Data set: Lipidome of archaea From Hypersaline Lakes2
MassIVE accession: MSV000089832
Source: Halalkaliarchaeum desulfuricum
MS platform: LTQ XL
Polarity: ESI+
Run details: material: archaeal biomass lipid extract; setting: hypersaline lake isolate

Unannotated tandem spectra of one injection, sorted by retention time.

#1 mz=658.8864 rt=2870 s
177.1513 7
221.2191 7
229.7870 9
251.8513 8
265.2198 4
273.8166 8
295.7428 7
317.8314 6
355.0274 6
376.8112 7
398.6666 5
420.9521 6
493.9866 4
516.5461 5
525.1328 49
525.9894 8
606.0373 8
606.7858 6
628.1974 10
641.2356 4
650.0270 100
650.6779 54
651.6075 7

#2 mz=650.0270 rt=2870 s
177.1485 12
221.2308 14
265.1670 7
282.3246 4
309.1786 6
317.7767 5
333.0219 5
354.9760 10
377.0681 6
383.2680 12
397.3048 7
398.7718 5
420.6742 10
515.4149 8
516.5703 16
525.0247 100
526.0475 7
550.5867 5
606.1525 22
608.5282 5
628.2410 16
629.0093 5
635.4839 4

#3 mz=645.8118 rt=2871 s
177.1153 4
221.1954 5
251.8254 6
313.3572 4
342.0714 8
357.3791 5
363.7092 7
364.3844 4
385.9661 6
406.3774 5
524.8353 22
525.5532 14
593.1381 9
615.1889 8
627.1572 10
628.0767 9
629.1166 5
636.3532 6
637.2029 100
638.1956 6

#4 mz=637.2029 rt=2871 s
133.1680 14
177.0417 19
207.9097 15
221.1309 28
229.8185 9
251.7335 41
273.8364 23
295.8230 17
313.1608 16
319.9117 32
341.8320 44
357.3365 25
363.9127 99
364.7642 10
385.7647 18
386.6764 9
407.8035 15
419.3510 8
427.8333 8
429.7604 11
481.5822 8
493.9096 9
494.7659 9
516.5231 22
517.8406 9
524.8875 100
525.6866 42
533.0648 8
568.4979 10
577.6053 11
590.8629 8
593.1547 16
606.0968 8
608.6448 12
615.0457 26
626.4094 9

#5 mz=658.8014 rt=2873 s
177.1763 5
221.1881 5
229.8282 7
273.8896 6
339.2873 5
354.7576 4
377.0971 5
383.4179 6
398.8092 6
421.0609 6
525.1137 38
525.9997 6
606.2717 7
650.2066 100
651.2016 15

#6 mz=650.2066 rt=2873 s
133.1165 11
177.1773 13
199.2547 15
207.7575 12
221.2632 31
223.2396 5
251.7769 37
265.2719 14
282.2689 6
309.3123 6
353.4221 13
354.2480 4
354.8519 16
376.2021 4
376.9763 17
383.3939 11
398.7367 13
420.7620 7
427.2176 4
427.8914 4
442.2034 4
443.1095 6
445.5329 5
464.7092 4
481.1648 8
506.4712 7
516.3677 22
524.8911 100
525.5197 38
584.2388 8
603.0643 5
605.9871 24
606.6248 6
627.9718 12
635.7154 5

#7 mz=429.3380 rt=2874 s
235.0402 100
336.2841 9
366.3768 7
382.2907 18
383.3837 9
384.3301 58
385.3268 16
409.2618 4
411.4356 13
412.2112 14

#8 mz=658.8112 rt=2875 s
177.2270 7
221.2322 8
229.7603 6
251.7622 10
265.1814 4
273.7316 9
295.8492 7
317.8070 4
339.3154 8
376.9956 10
383.1452 4
398.7495 6
420.6753 5
516.3510 5
525.1133 50
526.1406 8
605.9686 8
628.2792 10
641.2994 6
642.1633 4
649.9597 100
650.7468 50

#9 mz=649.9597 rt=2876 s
133.0935 5
207.7889 5
229.7738 13
265.3145 4
282.2643 6
295.9204 10
309.3272 8
317.6555 5
339.3949 5
353.3862 4
376.9757 8
398.7556 11
420.7793 10
427.7191 6
442.9157 7
506.4909 5
516.3779 15
525.0171 100
526.0770 4
561.9928 6
606.1995 15
628.0377 6
628.6948 4

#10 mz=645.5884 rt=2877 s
177.1810 5
221.1397 5
229.7967 7
265.2475 4
273.7811 7
295.8074 5
313.2517 5
317.7510 4
319.9919 5
341.9773 11
357.3036 6
363.9713 10
385.7523 6
407.9739 6
524.8317 22
525.5558 19
593.1710 11
614.9698 7
615.7136 6
627.3284 6
628.7026 6
637.1442 100
638.1176 6

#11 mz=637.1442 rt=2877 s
161.1938 7
177.1666 12
207.8715 7
221.2337 13
251.7515 18
265.2544 9
282.3414 5
283.2319 5
295.7043 13
309.1861 8
313.3767 14
318.1228 7
319.8109 16
326.4049 5
339.8640 5
341.9491 24
357.3803 13
363.7731 30
385.8212 20
408.0891 7
427.7482 6
494.0888 5
516.4747 15
525.0085 100
547.5256 5
571.0484 5
577.4026 5
593.1252 25
615.2281 19
625.8965 4
627.0814 6
628.6950 4

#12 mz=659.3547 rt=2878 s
221.0786 4
251.8305 6
273.7451 5
295.8350 7
317.8627 4
339.3221 4
354.8727 5
376.9267 4
398.9743 4
420.8223 4
516.5456 6
525.1192 31
526.0402 6
628.2090 5
641.2027 5
650.0765 100
650.7401 54
651.6226 5

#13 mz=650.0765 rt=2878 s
177.2297 18
199.1222 9
207.7933 18
221.1781 24
221.8205 5
229.7601 22
239.0904 7
243.2807 13
252.2882 7
265.2137 8
273.7621 24
282.2523 7
309.2913 9
317.7964 14
339.3707 14
353.3220 6
354.7686 21
355.4235 7
377.0222 27
383.3655 18
398.6882 10
405.7131 5
420.8333 7
465.0614 5
480.9720 13
502.8968 6
506.6583 6
516.5227 24
517.3427 8
524.8459 100
525.5868 52
550.5107 6
603.3863 5
606.7515 14
628.2249 30
635.5364 10

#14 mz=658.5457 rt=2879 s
177.1894 6
221.1116 5
229.8086 6
251.7848 7
265.2197 5
273.8197 9
295.7775 8
355.0876 7
376.6862 8
383.3869 5
398.9603 6
515.8066 4
516.6061 5
524.8615 29
525.5248 17
526.1278 6
605.9402 7
606.7187 8
628.1545 10
641.2219 6
650.1452 100
651.1874 9

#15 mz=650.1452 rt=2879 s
133.0963 5
177.1555 14
221.1380 19
243.2369 8
251.7757 29
265.1490 24
273.1455 5
273.8792 14
309.1449 7
317.8073 9
326.2727 5
332.7820 6
353.2521 12
354.7483 14
376.7178 17
377.4311 7
383.3882 11
399.2050 9
464.7518 6
480.9435 11
485.5676 5
502.9317 8
506.4622 5
515.5508 6
516.4854 35
524.8896 100
525.5805 30
553.0012 11
575.5419 6
603.6498 6
605.9313 19
618.9247 4
628.1730 15
635.6362 7

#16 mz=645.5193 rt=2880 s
177.2174 7
221.2247 9
229.7923 8
251.8396 12
265.1509 5
274.3024 5
295.7022 7
309.3252 4
313.3192 7
317.7763 4
319.9861 7
341.9500 13
353.1824 5
357.2844 8
363.9525 13
385.8139 9
407.7907 6
427.9348 4
430.1352 6
516.6618 5
525.1203 55
526.0479 10
593.2131 13
614.9869 8
615.7073 7
627.4391 6
628.5192 11
636.9977 100
637.6845 39

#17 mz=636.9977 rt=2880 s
177.0234 15
207.9572 6
221.2515 17
229.8696 22
243.1644 10
265.2116 24
272.7081 6
273.8965 29
282.2484 6
309.3177 8
313.1914 22
317.9573 5
318.7924 8
319.8194 12
341.7092 56
342.3224 14
357.2312 22
363.8721 19
384.0048 5
385.7959 14
429.7516 5
472.3732 8
480.5287 13
490.0038 5
493.7671 5
516.3520 31
517.0707 10
524.8875 100
525.7295 22
568.6267 6
571.0812 14
583.5854 6
593.1910 33
612.5636 6
615.2184 44
615.9799 7

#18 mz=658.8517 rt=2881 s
221.2296 5
229.8184 5
251.7939 6
273.8480 7
339.4010 6
377.4377 4
398.7931 5
420.8565 5
516.3218 4
524.8877 23
525.5945 17
606.2548 7
641.2570 5
649.3007 4
650.1747 100
651.2266 13

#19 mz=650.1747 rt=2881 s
133.1337 6
177.2038 11
221.1310 17
229.8055 20
265.1742 10
273.7919 19
309.2907 9
353.2847 9
354.8733 15
377.0367 25
383.3393 15
398.7572 9
405.8940 5
420.7790 4
427.8081 6
445.5318 6
480.9243 6
503.0469 5
508.8354 4
516.3265 21
525.1020 100
525.9133 9
603.4012 8
606.1545 21
608.5364 7
628.2740 29

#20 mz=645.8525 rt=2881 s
221.2581 4
229.7937 5
251.7185 4
265.2283 4
273.7109 4
342.1119 8
363.9675 10
385.9836 7
407.7674 5
525.1465 28
526.1375 6
593.2678 5
615.0231 5
628.4866 4
637.1677 100
638.2275 10

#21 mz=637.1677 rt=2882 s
133.1255 5
161.1253 5
177.2144 15
229.7608 24
243.1277 6
251.7476 13
265.3083 5
273.7722 33
309.3777 9
313.3595 10
319.8609 18
326.2992 8
341.8454 28
353.3413 7
357.2926 10
363.8618 30
385.8474 15
408.0092 11
429.9457 5
494.0366 7
496.3068 4
502.9286 9
515.7344 4
516.5101 12
518.0289 6
525.0200 100
561.8219 5
571.1808 9
593.1562 34
608.4919 4
614.9802 30
615.7241 10

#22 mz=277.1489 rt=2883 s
215.2374 11
217.1652 100
259.1521 13

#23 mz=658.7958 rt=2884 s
221.2334 8
251.9198 12
295.7399 6
309.2045 4
317.8733 5
339.3620 5
354.9772 7
377.1374 7
383.2898 5
399.0966 8
420.4542 5
516.7482 4
525.1210 51
526.1126 7
606.1276 10
628.2496 9
640.9956 4
641.8184 5
649.9991 100
650.6967 49

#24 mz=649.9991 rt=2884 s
133.1317 8
221.1627 27
238.2348 4
243.1860 8
250.8171 4
251.7766 18
265.3103 9
272.7929 5
273.7595 12
353.1914 6
354.9758 11
367.7523 4
376.9977 12
383.2697 11
397.4733 4
398.7474 9
464.9240 4
486.6846 4
494.2993 5
503.1979 4
506.5246 5
516.3152 10
517.0519 4
525.0335 100
550.5186 4
597.4871 7
606.0950 29
627.9271 13
628.6556 7

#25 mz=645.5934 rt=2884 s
221.1751 4
229.8475 5
273.9115 7
319.8955 5
341.7861 5
357.2737 6
363.9893 8
385.7420 7
408.0459 6
524.8354 20
525.5663 18
593.2600 8
615.2759 9
627.7676 4
628.9219 5
637.2042 100

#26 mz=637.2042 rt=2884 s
133.1593 5
177.1805 7
221.1815 19
229.7750 13
251.7531 15
265.2264 8
273.9061 12
309.3133 8
317.7404 7
319.7541 5
326.2823 7
341.9102 26
353.4120 8
357.2830 12
364.0150 22
386.0619 17
427.7194 8
429.8378 5
503.0425 6
516.4838 18
525.0203 100
526.1880 6
593.0286 17
615.0554 13

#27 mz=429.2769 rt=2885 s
235.0774 100
269.2525 6
366.3922 5
382.3214 18
383.2584 7
384.2849 52
385.3828 11
411.2914 11
412.0968 17

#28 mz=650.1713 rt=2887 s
177.2264 7
221.2345 16
229.7687 8
243.2928 5
251.8556 19
265.3006 6
273.8113 18
295.7606 16
309.3399 9
317.7414 6
353.3701 6
354.8382 8
376.9968 15
383.4113 4
398.6830 10
399.3164 5
503.1357 8
508.7472 5
516.5070 4
525.0864 100
526.0646 5
584.0772 4
605.9246 8
606.8198 6
628.1639 10
629.2913 5

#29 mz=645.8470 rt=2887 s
177.1738 6
229.8113 6
251.7782 8
265.1754 5
273.8788 10
295.8709 6
313.3362 6
320.0013 6
342.0223 10
357.2288 9
363.9563 13
385.9421 9
407.8996 8
524.9465 29
525.5898 22
583.9160 5
593.1735 11
615.2354 11
627.4648 5
628.4069 5
637.0128 100
637.6807 56

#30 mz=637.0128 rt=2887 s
177.1703 17
221.0898 20
229.7877 18
243.3060 7
265.3237 16
269.1567 5
273.7671 18
295.6803 14
309.3077 6
313.3251 14
317.8023 8
319.7463 11
326.3140 4
341.8328 29
342.7120 6
353.3976 5
357.3130 19
363.7026 27
364.3969 5
385.8404 23
397.4411 5
407.8926 12
441.3827 7
503.1868 6
516.2884 14
520.3447 4
524.8693 100
525.5378 36
527.0788 4
583.9483 4
592.9904 17
593.7459 9
614.9834 13
615.6080 11
627.3005 5

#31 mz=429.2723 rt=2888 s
235.1550 100
336.3744 10
366.2570 5
382.3692 18
384.1645 51
385.2851 15
411.3190 14
412.1763 14

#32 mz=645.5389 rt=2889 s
177.1590 5
221.2644 6
229.7570 7
251.7659 7
265.2476 4
273.7833 7
295.8544 6
317.8460 5
319.9820 5
342.0047 9
357.4041 6
363.7542 8
386.0487 10
407.9783 5
429.8667 4
516.4965 5
524.8341 27
525.5456 19
583.8944 4
593.2332 12
615.1930 9
628.2803 7
637.1935 100
638.2897 7

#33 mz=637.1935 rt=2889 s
133.0814 14
177.2005 21
221.1762 30
229.8590 32
243.2930 13
251.9209 18
265.2493 16
272.9390 8
273.7471 35
295.7136 10
309.2718 9
313.3586 21
319.7440 23
341.9456 53
353.4352 7
357.3964 27
363.7025 31
385.6877 10
397.2490 11
408.0855 13
441.4467 7
445.4797 6
473.7656 12
480.6884 20
503.1616 10
516.3134 20
525.0382 100
525.9990 8
540.5240 7
549.1923 6
551.5007 6
562.0487 7
577.3869 6
593.2206 49
615.0214 17
615.7759 13

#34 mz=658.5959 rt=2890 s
221.2613 10
229.8281 7
251.9224 11
265.2057 6
274.3269 4
309.3624 4
317.7336 6
354.9810 7
376.9788 11
383.3092 10
399.0171 11
420.7335 7
442.9791 5
525.1386 69
526.0712 9
605.9512 8
606.6898 8
628.0756 8
628.7087 8
641.4316 7
642.2662 5
649.1804 11
649.9942 100
650.7274 50

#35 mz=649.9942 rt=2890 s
133.0151 5
177.2121 11
199.1614 7
251.0186 4
251.7233 19
265.2614 14
272.7327 7
282.2970 6
294.9524 5
295.7558 10
309.3023 8
317.8752 8
339.2255 10
353.4119 5
354.7900 11
361.0504 6
376.7955 19
399.0442 7
421.3292 5
481.1429 8
501.4734 5
503.4561 8
515.5963 4
516.4116 6
517.0776 5
525.0694 100
526.1802 6
550.5470 6
584.0715 4
597.3587 6
603.4656 12
606.2186 22
628.3101 15
635.5491 4

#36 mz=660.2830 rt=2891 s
251.8518 5
525.1136 20
526.0993 4
628.2217 4
641.3580 4
650.0187 100
650.7356 81
651.8343 8

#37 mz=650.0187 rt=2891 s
133.1540 7
177.1559 17
221.2585 29
229.8253 20
243.2580 17
265.2730 11
273.8229 30
283.3481 8
309.3565 16
354.8894 18
361.6844 4
376.9206 31
383.4437 13
398.8856 19
441.4244 5
472.0618 5
486.6732 4
489.5421 8
502.8591 5
506.6003 8
515.3215 5
516.3464 18
517.3537 4
524.9053 100
525.6669 57
550.6790 4
574.8548 5
597.7000 4
603.2883 5
605.9690 23
606.7637 10
608.4414 6
628.1401 23
635.5150 8

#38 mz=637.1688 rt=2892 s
133.1541 8
177.1696 11
199.2163 7
229.9343 11
265.2795 16
272.8844 5
273.9274 20
282.3034 4
295.7310 12
309.2502 5
313.3302 11
317.8069 18
320.0125 20
339.4196 8
340.1463 4
341.7753 28
353.3750 9
357.2836 12
361.8762 4
363.8906 31
407.9482 19
489.1696 4
516.5149 18
517.6751 6
524.9209 100
525.5377 40
562.0882 4
571.4613 5
577.3664 6
583.7237 12
592.9956 15
593.6014 11
615.1655 36
616.2313 4

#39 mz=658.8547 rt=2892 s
177.1498 6
221.1989 8
251.9006 12
265.2335 5
317.9136 5
376.7134 5
383.4292 7
398.9758 8
420.8751 4
525.1197 47
526.1024 7
597.1334 5
606.1753 12
628.3074 9
641.3740 5
647.8000 4
649.0378 8
649.9816 100
650.8025 52

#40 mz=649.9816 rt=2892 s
177.2013 14
229.8520 17
243.2482 13
273.8088 9
283.3311 4
295.8609 6
332.9004 7
339.3566 13
340.3862 5
354.8534 10
376.7699 19
383.3345 9
397.0545 6
398.9986 8
420.8257 12
481.0335 5
515.8799 5
516.7277 8
525.0532 100
525.9989 6
584.2207 5
606.1507 12
628.2980 13
